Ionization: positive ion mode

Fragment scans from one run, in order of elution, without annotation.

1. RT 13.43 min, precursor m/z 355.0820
minor [0-10%]: 74.059, 88.029, 116.111, 222.945, 253.953, 268.993. intermediate [10-30%]: 73.052, 88.080, 102.096, 116.057, 250.974, 252.961, 267.011. dominant [30-100%]: 186.193.

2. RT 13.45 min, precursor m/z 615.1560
minor [0-10%]: 73.053, 222.093, 268.006, 269.006, 270.007, 270.990, 283.054, 357.076. dominant [30-100%]: 615.157.

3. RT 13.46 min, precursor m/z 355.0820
minor [0-10%]: 73.051, 97.108, 116.058, 116.112, 186.229, 267.002. intermediate [10-30%]: 88.080, 102.095, 187.199. dominant [30-100%]: 186.192.

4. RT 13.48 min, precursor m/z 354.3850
minor [0-10%]: 73.051, 95.091, 116.113, 187.192, 267.008. intermediate [10-30%]: 88.081, 102.096. dominant [30-100%]: 186.192, 354.384.

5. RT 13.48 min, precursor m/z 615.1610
minor [0-10%]: 267.011, 268.014, 269.007, 270.003, 270.991, 284.056, 285.040, 405.001. dominant [30-100%]: 615.157.

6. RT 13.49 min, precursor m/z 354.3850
minor [0-10%]: 73.051, 74.065, 83.090, 102.095, 116.106, 187.195, 250.975, 267.012. intermediate [10-30%]: 88.080. dominant [30-100%]: 186.192, 354.384.

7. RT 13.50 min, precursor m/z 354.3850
minor [0-10%]: 73.052, 116.114, 187.201, 250.975, 250.988, 267.015. intermediate [10-30%]: 88.079, 102.095. dominant [30-100%]: 186.192, 354.383.

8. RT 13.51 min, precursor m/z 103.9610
intermediate [10-30%]: 67.046, 73.017, 80.051. dominant [30-100%]: 92.052.

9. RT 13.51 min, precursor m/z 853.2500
minor [0-10%]: 281.059, 283.065, 342.035, 357.089, 557.631, 851.721. dominant [30-100%]: 853.251.

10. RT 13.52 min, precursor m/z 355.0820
minor [0-10%]: 67.059, 71.092, 73.048, 83.091, 86.063, 97.072, 97.107, 100.078, 102.105, 109.102, 110.065, 116.110, 119.054, 178.968, 222.950, 244.128, 252.963, 254.948, 296.164, 324.163, 334.301. intermediate [10-30%]: 88.025, 88.079, 91.937, 95.087, 116.061, 142.168, 142.948, 187.200, 251.975, 256.270, 267.011, 268.019, 270.998. dominant [30-100%]: 186.191, 250.979.

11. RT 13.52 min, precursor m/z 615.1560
minor [0-10%]: 147.072, 267.000, 283.063, 286.054, 286.991, 346.071, 402.008, 404.999, 443.462. dominant [30-100%]: 615.159.

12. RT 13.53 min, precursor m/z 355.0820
minor [0-10%]: 61.015, 145.098, 158.162, 324.995. intermediate [10-30%]: 71.092, 81.063, 88.025, 95.092, 97.049, 101.050, 102.098, 116.109, 130.132, 142.946, 149.094, 161.137, 169.064, 185.082, 191.108, 203.100, 226.160, 242.255, 245.023, 251.981, 252.962, 256.272, 268.008, 286.019. dominant [30-100%]: 73.051, 88.080, 116.059, 186.192, 187.197, 235.038, 250.977, 267.008.

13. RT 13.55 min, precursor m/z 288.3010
minor [0-10%]: 204.997, 211.106, 249.004, 249.995, 251.102, 270.280, 271.277. intermediate [10-30%]: 71.091, 85.105, 102.097, 250.977. dominant [30-100%]: 70.070, 88.081, 106.091, 288.299.

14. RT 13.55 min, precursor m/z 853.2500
minor [0-10%]: 207.043, 267.002, 283.061, 408.395. dominant [30-100%]: 853.250.

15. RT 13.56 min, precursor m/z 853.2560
minor [0-10%]: 267.006, 269.003, 271.001, 281.058, 283.061, 343.035, 344.027, 357.078. dominant [30-100%]: 853.251.

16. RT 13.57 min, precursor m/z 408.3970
minor [0-10%]: 114.060, 230.256, 408.396. intermediate [10-30%]: 212.208, 212.244, 241.244, 254.258, 381.401. dominant [30-100%]: 240.240, 380.400.

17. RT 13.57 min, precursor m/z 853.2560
minor [0-10%]: 269.004, 281.060, 357.086, 687.360. dominant [30-100%]: 853.251.

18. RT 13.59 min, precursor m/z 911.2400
minor [0-10%]: 73.053, 147.073, 149.049, 221.096, 269.005, 281.058, 283.061, 341.037, 342.037, 343.026, 344.029, 355.078, 357.075. dominant [30-100%]: 911.239.

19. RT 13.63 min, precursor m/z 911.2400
minor [0-10%]: 147.073, 221.091, 222.096, 267.006, 281.058, 282.061, 341.033, 342.028, 343.028, 357.083. dominant [30-100%]: 911.240.

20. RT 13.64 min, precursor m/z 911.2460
minor [0-10%]: 147.070, 221.094, 269.002, 281.059, 283.056, 326.980, 341.033, 343.032, 344.024. dominant [30-100%]: 911.242.

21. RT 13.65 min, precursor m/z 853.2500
minor [0-10%]: 207.040, 341.036, 343.013, 356.087, 652.856, 851.736. dominant [30-100%]: 853.252.

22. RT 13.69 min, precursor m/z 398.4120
minor [0-10%]: 95.091, 213.193, 213.247. intermediate [10-30%]: 212.244, 231.259. dominant [30-100%]: 230.257.

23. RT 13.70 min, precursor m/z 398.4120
minor [0-10%]: 213.248, 231.260. intermediate [10-30%]: 212.244, 213.193. dominant [30-100%]: 230.256.

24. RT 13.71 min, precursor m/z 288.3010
minor [0-10%]: 57.073, 71.089, 85.104, 89.084, 108.072, 117.078, 151.120, 205.028, 248.997, 252.962. intermediate [10-30%]: 70.070, 102.098, 195.000. dominant [30-100%]: 88.080, 106.092, 288.299.

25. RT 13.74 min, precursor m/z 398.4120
minor [0-10%]: 95.090, 105.076, 213.193. intermediate [10-30%]: 212.244, 231.259. dominant [30-100%]: 230.256.

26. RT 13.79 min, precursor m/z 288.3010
minor [0-10%]: 68.052, 71.091, 85.105, 102.101, 107.095, 133.012, 150.071, 249.005, 267.000, 270.284, 271.294, 274.169. dominant [30-100%]: 70.068, 88.079, 106.091, 288.299.

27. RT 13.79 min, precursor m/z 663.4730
minor [0-10%]: 384.154, 551.345. intermediate [10-30%]: 327.088, 440.219, 496.283. dominant [30-100%]: 383.152, 439.215, 495.281.

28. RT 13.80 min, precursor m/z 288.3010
minor [0-10%]: 149.093, 248.997, 250.980. intermediate [10-30%]: 70.071, 102.094, 270.285, 270.308. dominant [30-100%]: 88.081, 106.090, 288.300.

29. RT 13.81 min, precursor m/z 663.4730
minor [0-10%]: 328.092, 497.285. intermediate [10-30%]: 384.157, 440.220, 496.284, 551.346. dominant [30-100%]: 327.088, 383.152, 439.216, 495.280.

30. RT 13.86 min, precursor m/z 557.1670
minor [0-10%]: 109.106, 133.109, 209.038, 209.055, 210.049, 214.005, 222.086, 223.081, 225.061, 225.085, 227.051, 229.111, 246.147, 248.999, 252.957, 254.987, 267.010, 269.008, 269.034, 269.119, 284.053, 285.053, 296.322, 303.891, 342.055, 357.072, 390.087, 391.076, 436.431, 439.112, 471.089, 473.083, 485.199, 490.230, 518.258. dominant [30-100%]: 557.169.

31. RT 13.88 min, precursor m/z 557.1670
minor [0-10%]: 73.027, 73.057, 95.094, 105.069, 149.043, 163.117, 174.111, 207.034, 207.046, 209.063, 210.041, 213.171, 225.044, 227.051, 252.974, 271.005, 283.055, 284.064, 289.008, 302.979, 310.001, 328.160, 360.078, 391.932, 469.174, 472.083, 473.074, 475.165, 514.402, 515.261, 540.339. dominant [30-100%]: 557.169.

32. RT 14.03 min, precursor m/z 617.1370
minor [0-10%]: 142.092, 283.061. dominant [30-100%]: 617.137.

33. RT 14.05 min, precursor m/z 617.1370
minor [0-10%]: 97.107, 131.086, 233.236, 237.169, 238.271, 250.270, 270.255, 375.309, 381.282, 394.461, 457.984, 492.430, 499.293. dominant [30-100%]: 617.136.

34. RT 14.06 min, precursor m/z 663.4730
minor [0-10%]: 328.090, 384.156, 551.342. intermediate [10-30%]: 440.220, 496.284. dominant [30-100%]: 327.088, 383.152, 439.216, 495.280.

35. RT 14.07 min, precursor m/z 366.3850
minor [0-10%]: 102.095, 165.982, 200.209. intermediate [10-30%]: 88.080, 285.306. dominant [30-100%]: 284.304.

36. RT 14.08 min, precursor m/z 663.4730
minor [0-10%]: 328.090, 384.160, 551.342. intermediate [10-30%]: 327.088, 440.219, 496.283. dominant [30-100%]: 383.152, 439.216, 495.281.

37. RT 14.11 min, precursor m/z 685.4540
minor [0-10%]: 83.093, 107.087, 119.000, 121.022, 121.103, 148.125, 161.138, 173.137, 175.082, 223.072, 242.258, 280.307, 283.267, 300.316, 324.981, 355.150, 358.365, 360.327, 385.161, 395.158, 406.132, 409.321, 427.196, 443.934, 499.284, 514.378, 515.343, 525.347, 553.271, 564.339, 627.358, 639.437, 645.514, 672.353, 683.630. dominant [30-100%]: 685.454.

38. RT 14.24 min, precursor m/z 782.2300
minor [0-10%]: 283.055, 633.204, 683.410, 780.226. dominant [30-100%]: 782.228.

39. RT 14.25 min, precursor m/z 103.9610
intermediate [10-30%]: 67.061, 71.887, 80.049, 81.060, 83.005. dominant [30-100%]: 65.046, 66.052, 78.040, 92.057, 93.063.

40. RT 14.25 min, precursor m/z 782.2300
minor [0-10%]: 767.398, 780.231. dominant [30-100%]: 782.229.
